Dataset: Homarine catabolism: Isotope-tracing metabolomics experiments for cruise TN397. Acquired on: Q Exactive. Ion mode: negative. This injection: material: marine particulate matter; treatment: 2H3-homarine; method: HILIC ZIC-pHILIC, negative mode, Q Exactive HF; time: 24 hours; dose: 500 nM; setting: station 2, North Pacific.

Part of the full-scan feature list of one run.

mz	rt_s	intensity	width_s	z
61.001	383	5.8e5	33	-
95.024	383	5.6e5	11	-
82.029	383	5.1e5	21	-
128.034	387	6.4e6	32	-
83.024	391	2.2e6	37	-
91.029	391	1.4e6	8	-
80.964	399	9.9e5	42	-
61.017	401	1.1e6	10	-
61.017	402	1.2e6	4	-
61.987	403	3.8e6	9	-
130.086	404	1.1e6	10	1
139.016	405	5.8e5	25	-
91.029	408	1.3e6	14	-
130.086	411	1.0e6	9	-
80.964	411	9.5e5	5	-
61.001	411	6.0e5	23	-
109.040	412	1.2e6	61	-
82.040	412	9.8e5	33	-
80.964	419	1.1e6	6	-
61.017	423	9.7e5	16	-
96.969	428	5.8e5	63	-
75.008	429	1.8e6	16	1
78.918	429	1.2e6	5	-
80.964	440	1.1e6	106	-
91.029	442	7.2e5	5	-
61.017	443	7.8e5	5	-
235.911	448	9.3e5	16	-
233.913	451	5.1e5	16	-
166.054	453	2.7e6	498	-
61.017	453	1.2e6	14	-
80.916	457	4.3e7	39	-
142.916	457	2.6e6	46	-
91.029	458	1.1e6	27	1
78.918	460	3.5e7	40	-
61.001	460	7.2e5	56	-
140.918	464	2.7e6	45	-
76.969	464	8.2e5	234	-
61.995	465	8.0e6	529	-
135.944	465	1.4e6	59	-
137.940	465	6.2e5	81	-
252.884	465	5.5e5	18	-
61.017	466	5.5e5	8	-
61.017	466	9.5e5	12	-
254.882	467	5.3e5	17	-
62.996	468	6.0e6	528	-
95.979	468	7.1e5	122	-
155.001	470	5.3e6	11	1
61.987	470	2.5e6	6	-
91.029	473	7.8e5	9	-
61.987	476	2.7e6	30	-
116.071	480	1.4e6	13	-
178.071	481	2.2e6	13	1
135.944	483	1.5e6	60	1
109.040	483	1.1e6	39	1
96.969	484	7.2e5	57	-
61.017	484	1.3e6	5	-
95.979	487	6.3e5	64	-
76.969	493	7.3e5	62	-
254.882	495	5.6e5	18	-
252.884	495	5.1e5	22	-
61.017	503	8.6e5	6	-
61.987	505	2.0e6	4	-
91.029	505	9.5e5	29	-
61.017	514	6.9e5	10	-
61.987	519	2.2e6	48	-
91.029	520	5.9e5	23	1
244.083	522	6.1e5	20	-
208.934	526	8.7e5	48	-
107.035	532	1.5e6	5	-
132.056	532	6.1e5	17	1
151.025	535	5.7e5	37	-
92.927	535	5.3e5	6	-
150.041	540	9.1e5	12	1
61.017	541	5.4e5	8	-
80.916	542	8.7e5	17	-
246.057	543	7.7e5	102	-
109.040	549	5.6e5	23	-
61.987	570	2.1e6	19	-
61.987	577	2.0e6	6	-
244.083	581	6.9e5	13	1
154.017	608	1.1e6	15	1
245.043	625	1.8e6	10	1
135.029	625	1.3e6	12	1
140.975	625	1.0e6	43	-
74.939	625	6.4e5	51	-
163.080	626	3.0e6	9	1
142.972	626	9.8e5	42	-
87.971	626	8.8e5	43	-
89.969	626	6.4e5	42	-
70.945	627	3.9e6	54	-
195.976	627	8.3e5	42	-
193.979	627	5.9e5	44	-
72.942	628	3.1e6	53	-
61.987	629	2.5e6	55	-
92.927	635	5.7e5	101	-
61.987	637	2.3e6	7	-
96.969	638	1.8e7	101	1
128.891	638	9.6e5	10	1
124.006	639	6.3e6	11	1
289.070	639	2.4e6	7	1
208.934	639	1.3e6	13	-
210.931	639	5.6e5	9	-
128.032	642	6.3e5	13	-
253.093	645	1.4e6	11	1
166.054	651	8.3e5	50	1
61.017	654	6.9e5	4	-
80.964	658	7.6e5	23	-
91.029	660	6.1e5	23	-
91.029	665	6.9e5	8	1
129.018	666	1.2e6	12	1
109.040	666	8.7e5	29	-
80.964	669	1.1e6	17	-
267.072	670	2.2e6	9	1
61.987	671	2.7e6	41	-
61.017	671	6.7e5	5	-
145.061	676	3.2e6	9	1
131.045	677	7.2e5	9	-
88.039	677	5.5e5	9	-
80.964	681	1.0e6	5	-
121.028	687	1.9e6	9	1
165.019	687	4.8e6	8	1
115.003	687	2.2e6	12	1
104.034	692	8.5e5	7	-
214.048	693	1.5e6	8	1
318.096	694	9.0e5	12	1
171.006	694	8.3e5	11	-
61.987	697	2.7e6	31	-
128.034	697	5.4e5	5	-
154.947	697	6.9e5	16	-
172.957	699	2.7e6	13	-
95.979	699	1.3e6	27	-
96.976	699	8.1e5	26	-
94.979	700	2.5e7	29	-
208.934	700	9.3e5	11	-
76.969	701	1.3e6	29	-
91.029	704	8.7e5	30	-
61.017	707	1.1e6	10	-
82.040	707	6.0e5	38	-
128.034	707	2.0e6	16	1
146.045	708	2.1e7	17	1
102.055	708	2.6e6	16	-
211.037	708	5.5e5	12	-
61.017	710	7.4e5	9	-
65.013	712	7.3e5	16	-
61.001	712	6.1e5	15	-
74.024	712	5.3e5	17	-
317.055	719	6.5e6	16	1
91.029	721	8.1e5	16	-
61.017	728	9.7e5	4	-
172.957	729	1.7e6	44	-
91.029	729	7.6e5	7	-
132.029	735	2.8e6	11	1
91.029	735	7.4e5	6	-
91.029	739	1.1e6	10	1
92.024	739	6.1e5	21	-
74.993	740	7.5e5	95	-
107.035	742	3.3e6	6	1
132.056	742	1.1e6	32	-
133.051	742	6.4e5	6	-
121.051	742	5.9e5	7	-
122.035	742	5.5e5	6	-
131.035	742	5.1e5	7	-
61.987	748	2.4e6	20	-
61.017	748	1.0e6	5	-
74.993	755	8.7e5	15	-
91.029	757	9.0e5	14	-
92.024	757	5.2e5	35	-
147.029	760	5.4e5	21	-
61.987	763	2.1e6	4	-
117.018	763	1.8e6	10	1
90.970	763	7.4e5	54	-
61.017	763	5.3e5	5	-
91.029	766	9.8e5	11	-
145.013	772	7.3e5	10	1
90.970	772	7.3e5	8	-
80.964	776	7.9e5	4	-
90.970	778	7.5e5	9	-
80.964	779	7.6e5	5	-
91.029	780	9.1e5	13	-
61.017	781	7.9e5	6	-
80.964	784	7.9e5	6	-
61.987	786	2.0e6	5	-
91.029	791	7.9e5	10	-
175.024	794	1.9e6	9	1
61.017	794	6.6e5	13	-
80.964	795	7.5e5	8	-
165.019	796	5.7e5	10	1
61.987	797	1.8e6	9	-
61.987	801	1.9e6	12	-
90.970	801	8.7e5	21	-
109.040	804	1.6e6	179	-
83.024	804	1.6e6	42	1
68.013	804	5.3e5	51	-
91.029	804	9.4e5	13	-
145.051	804	5.3e5	42	-
61.017	806	6.1e5	8	-
133.013	808	2.7e6	12	1
91.029	810	8.4e5	9	-
61.987	813	1.7e6	4	-
80.964	813	9.1e5	40	-
90.970	815	9.4e5	23	-
61.987	817	1.8e6	7	-
91.029	820	9.1e5	8	-
61.987	824	1.8e6	11	-
61.017	827	6.9e5	16	-
91.029	828	9.2e5	14	-
92.024	828	5.5e5	10	-
61.017	829	6.1e5	7	-
98.966	830	1.4e6	48	-
90.970	834	9.5e5	11	-
92.024	838	5.9e5	17	-
91.029	846	7.7e5	10	-
61.987	849	1.7e6	14	-
98.966	851	1.1e6	5	-
61.017	853	7.6e5	7	-
91.029	857	9.1e5	9	-
92.024	857	5.3e5	14	-
98.966	860	1.1e6	14	-
61.987	862	1.6e6	6	-
90.970	865	1.0e6	33	-
74.993	866	1.2e6	111	-
98.966	869	1.2e6	11	-
62.996	872	7.1e6	239	-
216.897	873	9.7e5	26	-
97.009	874	3.3e6	5	-
61.017	874	2.0e6	5	-
216.909	874	1.0e6	23	-
505.857	874	8.8e5	9	-
96.712	874	7.1e5	5	-
292.895	875	2.3e6	10	-
176.916	875	1.7e6	15	-
100.959	875	6.9e5	12	-
316.861	875	6.8e5	15	-
96.959	876	1.0e9	17	1
194.927	876	1.2e8	17	-
196.923	876	1.0e7	17	-
79.956	876	3.1e6	17	-
195.926	876	2.1e6	18	-
97.206	876	8.5e5	15	-
390.862	877	5.8e5	11	-
97.958	878	8.3e6	13	-
96.909	878	3.5e6	4	-
196.931	878	2.3e6	16	-
96.976	878	2.0e6	10	-
61.996	878	1.1e6	35	-
61.001	878	1.1e6	16	-
176.997	878	6.8e5	16	-
95.951	878	6.3e5	11	-
330.842	879	7.8e5	17	-
174.937	879	7.7e5	13	-
314.865	880	2.5e6	18	-
96.942	880	1.9e6	19	-
61.995	883	1.0e7	275	-
82.040	883	6.0e5	81	-
96.977	883	1.6e6	14	-
61.001	884	9.4e5	17	-
97.010	884	6.7e5	9	-
68.013	886	8.0e5	19	-
62.996	888	6.9e6	620	-
61.987	890	1.9e6	35	-
98.966	891	1.4e6	51	-
91.029	892	9.6e5	34	-
87.044	892	5.0e5	120	-
136.939	893	1.5e6	33	-
80.964	893	1.1e6	45	-
61.001	896	8.3e5	14	-
88.987	905	6.9e5	6	-
90.970	908	9.1e5	17	-
61.017	910	6.5e5	8	-
61.987	912	1.5e6	15	-
88.987	912	1.2e6	13	1
80.964	914	7.6e5	13	-
90.970	915	1.0e6	7	-
91.029	921	7.2e5	6	-
61.987	922	1.5e6	6	-
61.017	929	7.5e5	5	-
76.987	933	5.8e5	4	-
98.966	934	9.4e5	30	-
61.987	936	1.3e6	20	-
91.029	943	7.3e5	13	-
61.987	951	1.3e6	6	-
91.029	952	7.8e5	9	-
116.927	955	7.0e5	31	-
92.024	958	5.7e5	55	-
91.029	959	9.1e5	9	-
61.017	959	8.0e5	7	-
61.987	963	1.5e6	12	-
80.964	965	9.3e5	38	-
91.029	965	7.3e5	4	-
98.966	968	8.4e5	13	-
61.987	969	1.5e6	10	-
80.964	977	7.9e5	10	-
98.966	979	8.4e5	10	-
61.017	981	9.9e5	7	-
116.927	981	7.5e5	8	-
61.987	982	1.4e6	11	-
96.959	986	9.2e5	9	-
61.987	988	1.5e6	16	-
98.966	993	8.1e5	8	-
80.964	1001	8.3e5	23	-
61.987	1004	1.3e6	4	-
98.966	1007	8.8e5	14	-
61.987	1011	1.5e6	7	-
61.017	1011	6.4e5	6	-
98.966	1014	8.2e5	14	-
61.987	1017	1.4e6	7	-
132.056	1017	7.7e5	40	-
92.024	1017	6.3e5	31	-
116.927	1018	9.6e5	41	-
96.959	1018	5.7e5	25	-
92.024	1021	5.3e5	14	-
61.017	1023	7.7e5	20	-
98.966	1027	6.9e5	8	-
61.987	1030	1.3e6	4	-
61.017	1033	8.2e5	5	-
80.964	1034	8.1e5	8	-
98.966	1038	7.2e5	10	-
116.927	1041	1.3e6	15	-
61.987	1044	1.3e6	14	-
98.966	1044	6.9e5	5	-
61.987	1049	1.4e6	14	-
80.964	1050	7.1e5	6	-
61.017	1055	9.5e5	7	-
76.987	1060	7.2e5	4	-
98.966	1062	7.2e5	9	-
80.964	1065	6.8e5	7	-
92.024	1069	7.2e5	10	-
68.013	1069	6.9e5	37	-
61.987	1071	1.4e6	17	-
80.964	1071	9.2e5	24	-
65.013	1071	8.4e5	101	-
61.017	1071	5.0e5	8	-
98.966	1074	7.6e5	23	-
61.987	1083	1.4e6	8	-
132.056	1086	8.4e5	60	-
61.017	1089	5.5e5	7	-
61.987	1090	1.3e6	7	-
61.017	1091	6.4e5	12	-
80.964	1093	7.3e5	7	-
98.966	1095	7.1e5	19	-
61.987	1097	1.3e6	7	-
80.964	1100	6.9e5	5	-
61.987	1106	1.4e6	10	-
96.959	1108	1.1e7	5	-
61.987	1112	1.5e6	6	-
80.964	1113	1.4e6	29	-
122.035	1114	5.2e5	20	-
61.987	1118	1.5e6	6	-
61.017	1118	8.2e5	7	-
214.071	1119	1.4e6	45	-
136.051	1119	5.2e5	87	1
82.040	1120	5.3e5	59	-
98.966	1123	7.5e5	58	-
238.892	1125	1.4e6	11	-
118.941	1127	7.4e5	11	-
136.051	1129	6.3e5	42	1
122.035	1129	5.1e5	15	-
61.017	1130	5.1e5	6	-
122.035	1142	5.3e5	7	1
61.017	1143	6.4e5	8	-
76.987	1144	7.1e5	4	-
80.964	1148	8.6e5	20	-
61.987	1157	1.4e6	13	-
68.013	1160	9.1e5	90	-
96.959	1162	3.3e6	5	-
122.035	1163	5.2e5	17	-
82.040	1165	5.1e5	11	-
96.959	1166	4.0e6	4	-
61.987	1167	1.3e6	10	-
80.964	1167	8.2e5	7	-
61.001	1168	5.8e5	46	-
98.966	1173	6.9e5	14	-
96.959	1177	2.7e6	4	-
61.987	1181	1.3e6	20	-
98.966	1182	6.2e5	20	-
61.017	1183	5.4e5	9	-
96.959	1185	2.5e6	4	-
81.045	1196	5.6e5	65	-
76.987	1197	5.9e5	5	-
82.040	1197	5.4e5	49	-
96.959	1198	1.3e6	3	-
76.987	1201	7.1e5	4	-
61.017	1202	9.6e5	4	-
80.964	1202	7.0e5	7	-
122.035	1203	6.6e5	41	-
131.035	1203	5.2e5	128	-
96.959	1207	2.2e6	4	-
61.987	1207	1.2e6	5	-
92.024	1208	1.0e6	44	-
122.035	1208	7.0e5	31	-
134.035	1208	5.6e5	34	-
61.987	1214	1.2e6	6	-
61.987	1220	1.3e6	15	-
80.964	1222	9.2e5	38	-
98.966	1230	6.8e5	38	-
61.017	1231	6.5e5	9	-
96.959	1234	1.3e6	5	-
61.987	1234	1.2e6	7	-
92.024	1235	1.0e6	41	-
120.056	1235	5.2e5	191	-
